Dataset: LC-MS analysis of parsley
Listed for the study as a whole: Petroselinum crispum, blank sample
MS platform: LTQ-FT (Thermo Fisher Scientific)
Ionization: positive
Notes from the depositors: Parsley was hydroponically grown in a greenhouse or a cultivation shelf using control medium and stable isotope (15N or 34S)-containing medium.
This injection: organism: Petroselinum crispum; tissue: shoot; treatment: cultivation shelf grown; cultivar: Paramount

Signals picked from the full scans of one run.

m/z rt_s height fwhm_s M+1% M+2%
959.6752 695 1.5e5 104 - -
481.1335 695 1.1e5 118 - -
518.4651 695 1.0e5 46 - -
518.8377 695 9.6e4 91 - -
610.5668 695 6.4e4 101 - -
490.1751 731 4.6e5 63 - -
543.1314 744 1.4e6 95 - -
325.1125 776 4.2e6 50 - -
685.2385 776 1.1e6 50 27 -
343.1229 776 9.5e5 50 - -
487.1649 776 7.8e5 50 - -
505.1752 776 6.0e5 50 - -
667.2279 776 4.4e5 64 - -
381.0788 791 3.2e6 96 13 -
723.1941 791 1.7e6 66 28 -
1065.3123 791 7.5e5 48 - -
360.1494 791 6.9e5 96 9 -
702.2643 791 5.8e5 48 - -
1044.3828 791 2.5e5 66 - -
967.4259 791 6.7e4 238 - -
747.0952 791 5.1e4 66 - -
518.4612 791 4.4e4 145 - -
307.0796 840 1.6e5 169 - -
964.8239 840 1.5e5 77 - -
1124.1165 840 1.3e5 327 - -
677.0241 840 1.2e5 154 - -
516.9739 840 1.1e5 77 - -
562.0730 840 1.1e5 46 - -
1122.3649 840 8.5e4 123 - -
750.2041 840 8.3e4 46 - -
1127.6286 840 6.2e4 152 - -
481.7807 840 6.2e4 145 - -
409.1103 870 2.6e5 63 - -
388.1810 870 7.6e4 128 - -
701.1545 885 8.2e4 69 - -
230.9900 903 9.4e5 69 - -
210.0606 903 2.6e5 54 - -
455.0477 903 2.5e5 54 - -
418.1548 903 1.5e5 54 - -
409.0191 903 1.2e5 54 - -
